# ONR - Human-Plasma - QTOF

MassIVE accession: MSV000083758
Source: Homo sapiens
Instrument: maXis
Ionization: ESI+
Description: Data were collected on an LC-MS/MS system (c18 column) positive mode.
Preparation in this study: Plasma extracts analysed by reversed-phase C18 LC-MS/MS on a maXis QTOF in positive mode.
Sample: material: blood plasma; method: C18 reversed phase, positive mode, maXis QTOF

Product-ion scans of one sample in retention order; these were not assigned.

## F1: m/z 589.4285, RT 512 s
strong (>30%): 589.4278
medium (5-30%): 519.2578 587.3724 587.5471
weak (<5%): 475.9916

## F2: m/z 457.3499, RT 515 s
strong (>30%): 457.3489
medium (5-30%): 343.2221
weak (<5%): 297.2095 345.2364

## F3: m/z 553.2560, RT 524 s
strong (>30%): 553.2552
medium (5-30%): 550.6271 551.6321
weak (<5%): 80.9478 221.1553 298.3434 419.1824 551.3419

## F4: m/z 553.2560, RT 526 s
strong (>30%): 550.6271 551.6339 553.2562
medium (5-30%): 361.2350
weak (<5%): 81.0349 471.3601 515.3724

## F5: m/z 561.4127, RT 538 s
strong (>30%): 561.4125
medium (5-30%): 301.2108 302.2147
weak (<5%): 281.1717 283.1852 303.2171 337.2356 338.2391 339.2491 543.4063 544.4062 558.3795 559.4034 559.5105

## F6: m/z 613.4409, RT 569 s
strong (>30%): 337.2338 339.2480 361.2348 613.4376
medium (5-30%): 283.2647 319.2249 333.2026 335.2194 387.2539 610.3530 610.4684 611.4183

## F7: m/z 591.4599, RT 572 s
strong (>30%): 339.2501 591.4593
medium (5-30%): 275.1970 307.2618 311.2190 312.2213 340.2533 588.5536 589.4428
weak (<5%): 309.2032 337.2354

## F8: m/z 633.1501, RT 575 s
strong (>30%): 633.1501
medium (5-30%): 357.0700
weak (<5%): 223.0621 224.0636 225.0465 225.0611 226.0540 227.0386 268.9928 284.0525 285.0063 286.0083 287.0089 288.0006 299.0648 300.0645 301.0602 329.2421 343.0140 344.0251 355.0709 356.0704 358.0635 361.0214 371.0990 373.0965 431.0841 631.4537

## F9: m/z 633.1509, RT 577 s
strong (>30%): 633.1517
medium (5-30%): 357.0642
weak (<5%): 163.0698 167.0582 223.0635 225.0607 267.9980 268.9990 281.0528 283.0487 285.0102 287.0089 299.0625 301.0582 311.2925 355.0678 356.0728 358.0625 359.0644 360.0308 361.0278 373.0982 374.1029 596.4472 613.4689 630.4919 631.4473

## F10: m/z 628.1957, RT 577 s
strong (>30%): 223.0642 299.0614 355.0681 356.0721
medium (5-30%): 73.0461 149.0444 167.0550 224.0611 225.0422 226.0441 266.9981 281.0503 282.0531 285.0091 286.0089 297.0833 301.0569 341.0150 357.0695 359.0284 371.0999 372.1025 429.0849 625.0362
weak (<5%): 207.0284 342.0145 358.0769 590.3927

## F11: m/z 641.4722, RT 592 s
strong (>30%): 361.2324 641.4715
medium (5-30%): 80.9468 283.2608 284.8138 311.2923 325.2110 362.2350 638.6196 639.4504
weak (<5%): 242.8445 284.2669 312.3042 359.2177

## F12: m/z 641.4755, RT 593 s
strong (>30%): 361.2332 641.4720
medium (5-30%): 184.8878 283.2639 284.2641 311.2924 325.2119 359.2161 362.2354 639.4284
weak (<5%): 242.8468 342.7733

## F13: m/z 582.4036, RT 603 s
strong (>30%): 582.4010
medium (5-30%): 80.9474 123.1148 184.8848 558.0195 579.6597
weak (<5%): 285.8159 561.4821

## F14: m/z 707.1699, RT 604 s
strong (>30%): 707.1688
medium (5-30%): 223.0625 357.0687
weak (<5%): 149.0445 224.0649 225.0530 267.9954 268.9995 281.0508 285.0100 287.0048 299.0597 300.0635 301.0605 341.0151 343.0190 355.0673 356.0692 358.0703 359.0290 360.0284 361.0258 371.0929 372.1003 373.0995 429.0875 431.0804 447.1126

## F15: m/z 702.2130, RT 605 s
strong (>30%): 223.0630 299.0619 355.0695 356.0721 359.0279 429.0894
medium (5-30%): 149.0447 167.0546 207.0303 224.0674 225.0402 266.9977 281.0504 282.0507 285.0101 286.0111 297.0823 300.0621 301.0597 341.0192 342.0174 357.0670 360.0283 371.1000 372.1008 430.0903 431.0880 445.1214

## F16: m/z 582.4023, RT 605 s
strong (>30%): 582.4018
medium (5-30%): 558.0182
weak (<5%): 97.1014 284.8137 561.4992 579.6650

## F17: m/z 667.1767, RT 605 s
strong (>30%): 341.0169 359.0279 429.0857
medium (5-30%): 73.0450 147.0650 149.0442 167.0552 207.0356 221.0837 223.0638 225.0423 239.0934 266.9952 281.0506 285.0095 286.0126 299.0631 311.2943 324.9881 342.0149 343.0125 355.0699 356.0668 360.0289 361.0257 400.9807 418.9972 430.0883

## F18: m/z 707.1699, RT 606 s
strong (>30%): 707.1694
medium (5-30%): 355.0704 357.0684
weak (<5%): 73.0477 149.0452 167.0571 223.0626 225.0617 281.0514 283.0503 285.0070 287.0078 299.0603 300.0620 301.0586 341.0162 342.0185 343.0178 356.0714 358.0707 359.0264 359.0671 360.0237 361.0237 373.0986 429.0916 430.0977 431.0872

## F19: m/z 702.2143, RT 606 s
strong (>30%): 223.0628 299.0613 355.0694 356.0698 359.0280
medium (5-30%): 73.0468 149.0441 167.0542 224.0638 225.0431 266.9979 281.0504 285.0096 286.0116 297.0823 300.0645 341.0170 343.0144 357.0673 360.0296 361.0291 371.1011 372.1030 373.0945 429.0874 430.0928 431.0913 445.1160

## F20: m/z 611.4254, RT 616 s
strong (>30%): 611.4245
medium (5-30%): 283.2676 284.8144 356.0718 609.3438
weak (<5%): 107.9621 223.0575 311.3102 342.7655

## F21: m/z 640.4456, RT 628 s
strong (>30%): 640.4431
medium (5-30%): 80.9477 283.2648 284.8110 311.2946

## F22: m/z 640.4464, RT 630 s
strong (>30%): 640.4453
medium (5-30%): 138.9058 184.8895 283.2649 284.8122 311.2913
weak (<5%): 80.9483 140.9069 211.0943

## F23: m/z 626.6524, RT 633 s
strong (>30%): 623.0319 624.0344
medium (5-30%): 476.9961 477.9934 478.9923 541.0107 542.0144 622.0300 625.0380
weak (<5%): 190.9008 559.0176

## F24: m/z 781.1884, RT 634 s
strong (>30%): 781.1880
medium (5-30%): 355.0685 357.0680
weak (<5%): 184.8902 223.0624 225.0571 266.9995 268.9951 281.0512 284.8139 285.0092 287.0063 297.0800 299.0633 300.0602 301.0564 341.0156 343.0145 356.0658 358.0719 359.0287 359.0723 360.0242 361.0268 371.1043 372.1012 429.0848 431.0882

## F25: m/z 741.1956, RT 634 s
strong (>30%): 149.0444 239.0951 281.0505 299.0605 300.0623 341.0174 359.0277
medium (5-30%): 73.0474 147.0649 167.0547 207.0320 221.0832 225.0422 226.0451 282.0505 283.0479 301.0596 326.9680 342.0175 343.0143 344.9740 355.0686 356.0683 360.0253 415.0364 416.0373 417.0339 429.0875

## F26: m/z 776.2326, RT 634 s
strong (>30%): 299.0599 355.0700 356.0706 359.0302 371.1008
medium (5-30%): 73.0470 149.0424 167.0534 223.0620 224.0672 225.0431 266.9978 281.0511 282.0503 285.0101 297.0807 300.0619 341.0166 342.0201 357.0667 360.0271 361.0238 372.1010 373.0959 415.0359 429.0887 430.0881 445.1156

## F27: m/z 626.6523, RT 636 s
strong (>30%): 623.0327 624.0340
medium (5-30%): 477.9865 478.9915 541.0100 542.0079 559.0223 622.0278 625.0342
weak (<5%): 415.9738 540.0013

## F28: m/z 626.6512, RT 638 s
strong (>30%): 623.0311 624.0332
medium (5-30%): 476.9951 541.0063 542.0089 622.0253 625.0348
weak (<5%): 540.0044 559.0173

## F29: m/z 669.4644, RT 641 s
strong (>30%): 669.4637
medium (5-30%): 162.9067 190.9042 209.0822 284.8156 285.8140 311.2981

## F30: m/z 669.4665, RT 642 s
strong (>30%): 669.4661
medium (5-30%): 284.8120 312.2953
